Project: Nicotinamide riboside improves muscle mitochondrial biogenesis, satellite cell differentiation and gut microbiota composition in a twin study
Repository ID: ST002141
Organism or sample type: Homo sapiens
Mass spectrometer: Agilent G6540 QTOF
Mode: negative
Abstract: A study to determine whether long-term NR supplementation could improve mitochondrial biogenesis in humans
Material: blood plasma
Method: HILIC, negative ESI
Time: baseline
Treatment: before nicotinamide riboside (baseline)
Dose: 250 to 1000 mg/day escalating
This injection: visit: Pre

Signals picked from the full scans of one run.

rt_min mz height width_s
1.44 545.000 1.2e3 9
1.44 817.006 1.1e3 28
1.44 739.002 1.1e3 53
1.44 763.005 1.1e3 15
1.44 236.979 1.1e3 9
1.44 716.996 1.0e3 13
1.44 316.996 9.8e2 4
1.44 951.006 9.7e2 31
1.45 398.997 1.6e3 10
1.45 476.996 1.6e3 32
1.45 586.999 1.3e3 55
1.45 410.999 1.3e3 11
1.45 669.004 1.3e3 18
1.45 727.003 1.2e3 23
1.45 348.998 1.2e3 5
1.45 703.002 1.2e3 50
1.45 758.999 1.1e3 28
1.45 286.985 1.1e3 5
1.45 746.995 1.0e3 12
1.45 915.007 1.0e3 103
1.46 448.998 1.4e3 20
1.46 556.325 1.4e3 2
1.46 534.998 1.3e3 8
1.46 759.011 1.3e3 8
1.46 412.997 1.3e3 21
1.46 302.991 1.3e3 20
1.46 592.999 1.2e3 23
1.46 775.010 1.1e3 6
1.46 290.997 1.0e3 7
1.46 298.992 1.0e3 14
1.46 747.010 9.9e2 6
1.46 206.990 9.6e2 7
1.47 352.990 1.5e3 13
1.47 302.987 1.5e3 9
1.47 354.992 1.5e3 37
1.47 480.996 1.5e3 20
1.47 572.994 1.2e3 17
1.47 713.001 1.2e3 51
1.47 627.000 1.2e3 67
1.47 683.002 1.2e3 54
1.47 113.989 1.1e3 7
1.47 414.993 1.1e3 9
1.47 242.988 1.1e3 4
1.47 404.998 1.1e3 6
1.47 795.002 1.1e3 10
1.47 676.997 1.1e3 6
1.47 805.007 1.1e3 24
1.47 741.001 1.1e3 30
1.47 807.003 1.1e3 13
1.47 224.996 9.9e2 19
1.48 394.992 1.5e3 28
1.48 559.000 1.5e3 4
1.48 424.993 1.4e3 30
1.48 544.991 1.3e3 6
1.48 655.007 1.3e3 8
1.48 647.001 1.1e3 12
1.48 833.006 1.1e3 45
1.48 763.004 1.1e3 47
1.48 725.012 1.1e3 13
1.48 794.997 1.0e3 12
1.49 673.001 1.4e3 52
1.49 256.988 1.4e3 28
1.49 364.993 1.3e3 14
1.49 620.998 1.3e3 46
1.49 546.996 1.3e3 18
1.49 751.001 1.2e3 89
1.49 809.006 1.1e3 42
1.49 636.997 1.1e3 5
1.50 412.991 1.6e3 8
1.50 402.994 1.4e3 37
1.50 362.991 1.4e3 18
1.50 334.990 1.3e3 10
1.50 462.996 1.3e3 19
1.50 542.994 1.3e3 8
1.50 861.006 1.1e3 56
1.50 304.999 1.0e3 6
1.50 1013.009 9.9e2 14
1.51 338.992 1.4e3 6
1.51 724.997 1.1e3 9
1.51 789.007 1.0e3 11
1.51 380.989 1.0e3 5
1.51 270.992 9.7e2 6
1.52 368.990 1.6e3 7
1.52 579.000 1.3e3 32
1.52 574.997 1.2e3 28
1.52 316.990 1.2e3 7
1.52 182.825 1.1e3 3
1.52 721.004 1.0e3 21
1.52 296.686 9.8e2 2
1.53 512.999 1.5e3 18
1.53 344.991 1.4e3 4
1.53 597.000 1.3e3 120
1.53 526.998 1.3e3 18
1.53 666.998 1.3e3 13
1.53 641.000 1.2e3 35
1.53 410.992 1.2e3 7
1.53 871.004 1.1e3 21
1.53 743.005 1.1e3 13
1.53 709.001 1.1e3 24
1.53 808.998 9.7e2 7
